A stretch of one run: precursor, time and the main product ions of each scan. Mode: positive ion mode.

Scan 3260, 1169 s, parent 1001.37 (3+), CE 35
# m/z	I
915.93	34
922.00	73
938.10	23
941.30	45
942.48	50
945.86	39
946.84	20
951.55	68
952.57	39
957.54	70
958.60	37
963.68	32
970.44	46
971.58	31
976.77	20
977.80	49
978.51	26
980.44	30
983.95	100
1309.69	56
1316.65	21
1318.05	51
1318.92	26
1364.53	21
1371.74	22
1420.17	33
1427.52	38
1435.42	25

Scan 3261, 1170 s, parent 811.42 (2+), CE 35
# m/z	I
308.28	4
665.78	13
666.52	15
671.44	3
680.01	72
680.93	10
722.58	20
723.47	4
727.73	7
728.54	2
736.53	100
737.41	17
780.12	2
787.82	12
788.50	12
793.15	9
794.05	3
994.37	5
995.53	3
1065.42	9
1066.50	5
1164.53	23
1165.51	15
1166.49	4
1221.41	11
1222.52	8
1223.46	3

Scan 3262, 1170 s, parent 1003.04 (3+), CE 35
# m/z	I
903.49	29
916.63	36
922.77	66
936.30	21
943.20	30
946.80	60
949.55	18
952.31	83
953.05	34
958.19	68
959.11	18
962.58	18
971.54	51
977.46	18
978.59	26
979.28	26
981.25	71
982.01	26
984.85	100
987.48	24
1252.75	18
1301.52	23
1310.58	25
1319.16	47
1319.89	18
1430.17	24
1437.45	25
1446.12	20

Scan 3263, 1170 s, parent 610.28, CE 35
# m/z	I
174.16	3
192.18	2
195.09	18
224.05	3
236.14	9
348.16	2
365.22	13
366.22	4
368.14	13
369.27	2
397.23	100
398.22	22
404.18	2
434.20	3
436.09	13
437.23	2
448.18	94
449.22	22
560.23	2
577.27	25
578.31	8
591.21	2
592.20	3

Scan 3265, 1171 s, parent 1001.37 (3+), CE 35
# m/z	I
916.02	25
921.98	64
935.74	24
941.66	25
942.42	38
946.12	55
948.01	27
951.64	73
952.38	30
956.16	23
957.72	71
958.77	29
964.90	29
970.62	22
971.72	21
974.40	24
975.21	33
976.82	25
978.06	62
978.69	24
980.78	74
984.27	100
1309.13	22
1310.11	31
1318.28	81
1420.13	23
1436.03	27
1445.21	27

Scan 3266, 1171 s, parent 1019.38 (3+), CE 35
# m/z	I
933.71	32
939.96	65
954.27	60
955.14	38
959.42	32
960.24	34
963.86	35
964.50	56
965.23	45
966.16	46
969.44	53
970.25	91
975.15	38
975.85	81
976.64	44
988.91	73
992.93	34
994.89	49
996.14	33
998.48	100
999.40	31
1002.22	94
1310.72	28
1337.49	29
1345.18	82
1345.83	27
1455.45	29
1462.64	35

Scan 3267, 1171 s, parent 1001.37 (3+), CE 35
# m/z	I
908.33	15
912.26	18
913.91	18
915.81	19
921.91	26
935.24	19
940.05	16
945.82	36
948.16	17
951.55	52
957.42	35
964.02	15
964.86	19
965.81	17
970.65	27
974.67	27
977.99	48
980.34	100
983.81	69
1295.28	17
1300.68	23
1317.85	66
1353.77	16
1408.36	15
1419.37	22
1420.14	23
1426.77	15
1436.34	18

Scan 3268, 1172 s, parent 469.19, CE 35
# m/z	I
163.07	6
205.10	4
209.31	2
255.91	2
275.03	2
284.69	7
289.38	5
293.06	6
307.08	10
312.20	3
318.20	4
326.28	3
329.00	3
329.93	3
337.07	2
371.23	5
388.93	5
399.49	3
420.85	6
422.37	3
424.80	4
431.23	3
432.97	43
433.91	2
450.40	100
451.22	93
452.94	3

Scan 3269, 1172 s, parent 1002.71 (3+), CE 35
# m/z	I
903.42	22
916.45	33
922.54	63
941.51	34
943.32	29
946.66	63
947.61	34
951.96	55
952.75	28
957.57	26
958.27	66
966.39	24
971.11	26
975.22	45
978.52	49
981.06	79
981.86	38
984.36	100
986.69	33
1309.80	29
1310.65	30
1318.88	67
1319.65	27
1420.25	23
1421.11	36
1429.23	22
1436.17	29
1438.82	26

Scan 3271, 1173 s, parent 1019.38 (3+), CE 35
# m/z	I
934.28	40
939.99	60
949.36	20
953.66	25
954.73	21
958.03	24
959.44	25
960.55	47
963.94	61
965.14	23
966.34	38
969.79	100
975.51	85
979.29	18
981.56	32
983.04	28
984.85	18
993.54	18
994.67	36
996.36	28
998.67	58
1002.07	49
1344.91	35
1345.70	46
1409.40	24
1439.27	19
1454.07	24
1462.68	38

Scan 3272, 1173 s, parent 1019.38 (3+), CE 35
# m/z	I
908.80	23
939.72	28
952.95	15
954.95	23
955.69	17
959.10	23
961.84	16
963.92	30
966.07	19
969.70	46
973.82	16
975.47	100
976.18	16
981.20	25
982.00	20
985.80	30
988.76	22
993.05	30
994.49	27
998.31	44
1002.06	31
1337.16	17
1344.69	29
1345.65	20
1363.23	16
1438.70	15
1447.11	19
1462.48	19

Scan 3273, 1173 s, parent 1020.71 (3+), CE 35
# m/z	I
896.41	20
912.06	19
931.52	27
940.04	24
958.64	24
959.39	26
960.52	31
963.96	32
964.81	42
965.96	60
966.90	21
970.41	100
975.88	74
989.20	26
993.52	21
994.23	26
995.17	34
996.09	20
996.82	28
999.14	68
1002.39	48
1003.17	31
1279.75	29
1337.19	19
1345.62	34
1346.48	26
1447.78	29
1464.25	29

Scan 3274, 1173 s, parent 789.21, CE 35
# m/z	I
317.31	4
318.18	11
333.07	100
375.07	5
465.01	5
477.25	3
495.07	8
627.08	4
656.80	6

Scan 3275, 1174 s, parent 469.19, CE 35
# m/z	I
168.05	2
282.31	3
293.13	3
294.32	3
311.24	5
329.14	9
330.16	3
332.57	4
386.14	4
414.74	5
432.32	7
433.14	13
450.22	100
451.26	78
452.49	5
459.63	3

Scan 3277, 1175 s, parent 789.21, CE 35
# m/z	I
316.98	3
318.09	16
333.04	100
375.19	7
465.06	7
477.11	2
495.12	8
626.97	4
656.81	6

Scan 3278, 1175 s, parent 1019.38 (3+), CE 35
# m/z	I
897.23	18
928.32	29
934.05	28
939.89	50
951.94	17
958.29	24
960.08	31
960.74	19
963.62	40
964.39	56
965.44	40
966.57	17
969.80	100
970.78	16
975.56	90
981.06	20
982.84	19
988.96	37
992.86	22
994.95	18
996.09	17
998.62	76
1002.10	39
1279.05	18
1344.92	52
1345.79	27
1446.83	17
1462.60	31

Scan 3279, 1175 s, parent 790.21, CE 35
# m/z	I
317.16	3
318.17	15
333.05	100
375.13	7
465.13	5
477.14	2
494.98	8
626.91	5
656.80	10

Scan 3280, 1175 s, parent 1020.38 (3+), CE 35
# m/z	I
934.53	19
940.22	38
958.81	27
964.21	54
965.25	41
966.25	46
970.15	84
975.86	100
982.56	21
983.34	22
989.04	46
993.23	20
994.72	45
995.78	28
998.42	27
999.26	57
1001.48	19
1002.39	39
1004.59	19
1336.98	46
1345.30	25
1345.92	33
1346.78	26
1381.88	19
1409.85	19
1447.73	26
1454.66	23
1463.26	40

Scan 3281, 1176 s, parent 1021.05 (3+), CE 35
# m/z	I
915.92	18
934.71	28
940.44	27
959.27	19
961.26	37
964.55	68
965.60	31
970.38	100
971.23	39
976.00	55
976.72	36
981.53	17
986.08	21
989.44	27
990.50	20
995.18	32
996.02	24
996.85	22
998.85	22
999.51	72
1002.32	21
1003.16	32
1005.14	26
1337.72	22
1346.16	41
1448.69	27
1455.55	23
1464.26	21

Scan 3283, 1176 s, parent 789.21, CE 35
# m/z	I
316.94	3
318.08	16
333.09	100
375.05	10
465.10	12
477.05	3
494.93	11
627.00	3
656.89	4

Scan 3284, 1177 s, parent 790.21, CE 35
# m/z	I
317.17	3
318.07	15
333.10	100
334.17	9
375.09	6
465.03	5
477.14	3
494.99	9
626.99	4
656.85	9

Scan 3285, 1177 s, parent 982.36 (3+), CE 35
# m/z	I
874.52	14
891.47	19
896.97	31
902.79	43
919.49	17
921.95	18
933.10	15
939.88	27
942.51	14
946.03	38
948.25	20
951.63	67
952.98	21
955.78	24
957.45	87
959.26	42
961.74	96
964.88	100
967.35	29
1272.06	22
1279.44	18
1281.10	30
1289.56	54
1344.72	16
1354.44	15
1391.70	28
1409.28	26
1416.63	14

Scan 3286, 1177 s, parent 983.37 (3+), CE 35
# m/z	I
877.98	18
891.31	19
896.74	32
897.45	19
902.88	38
911.24	22
922.43	32
928.17	21
937.03	27
939.23	30
942.46	29
944.77	18
946.25	66
948.39	21
951.92	100
952.99	37
955.90	27
957.71	63
958.54	36
959.84	24
961.99	72
964.97	80
965.73	31
967.34	19
1281.71	30
1289.54	50
1290.62	27
1392.07	21

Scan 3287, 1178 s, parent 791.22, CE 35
# m/z	I
290.33	7
301.23	6
319.03	12
333.10	9
334.28	12
335.25	7
377.26	5
467.12	11
478.17	11
479.25	5
546.17	5
569.73	13
575.04	8
615.62	7
634.21	15
642.75	18
656.73	11
663.58	4
681.28	4
683.57	18
688.34	6
690.23	10
697.56	5
717.00	6
721.23	13
762.49	24
765.82	100
766.88	4

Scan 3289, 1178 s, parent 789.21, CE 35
# m/z	I
318.05	15
333.09	100
375.19	9
465.08	9
477.15	2
495.01	10
626.96	5
656.93	8

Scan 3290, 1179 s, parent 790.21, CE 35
# m/z	I
317.15	3
318.10	17
319.18	4
333.08	100
334.05	25
375.02	7
465.06	7
477.19	2
494.97	8
626.94	5
656.84	7
657.89	3

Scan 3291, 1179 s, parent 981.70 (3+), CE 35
# m/z	I
902.69	36
903.41	19
915.98	17
919.14	18
921.91	29
927.67	35
936.67	22
938.74	20
939.83	19
945.15	29
946.13	35
948.11	19
951.55	39
956.34	17
957.39	100
958.23	26
959.19	31
961.28	42
962.06	36
965.04	81
967.13	17
1272.91	22
1280.59	23
1289.70	73
1399.94	30
1407.64	17
1408.68	17
1416.48	16

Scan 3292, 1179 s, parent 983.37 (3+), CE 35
# m/z	I
891.38	45
897.28	63
903.01	73
916.53	28
922.51	64
928.33	31
936.67	30
942.28	48
944.84	47
945.84	73
946.66	49
951.44	31
952.18	88
957.66	64
958.34	38
959.34	47
961.62	80
962.50	83
965.15	100
965.99	52
967.56	40
1281.13	45
1282.06	30
1289.62	57
1290.66	36
1383.29	34
1391.73	42
1392.66	32

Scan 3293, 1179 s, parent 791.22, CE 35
# m/z	I
233.12	9
241.13	27
320.24	7
333.02	40
334.48	27
335.09	13
367.44	9
392.18	12
404.41	12
414.22	26
454.19	9
467.20	7
511.37	18
518.41	10
592.12	9
602.23	18
618.46	11
630.88	22
634.02	100
657.57	13
665.08	22
690.19	14
717.52	26
729.71	20
765.65	92
766.40	33
770.01	53
776.49	29

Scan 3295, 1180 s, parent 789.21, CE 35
# m/z	I
318.18	15
333.03	100
375.18	14
465.03	17
477.10	4
495.18	12
626.97	10
656.84	6

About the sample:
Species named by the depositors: Spinacia oleracea
Mass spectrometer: LTQ-FT (Thermo Fisher Scientific)
Sample: tissue: leaf; treatment: normal film; cultivar: Kanaji; organism: Spinacia oleracea
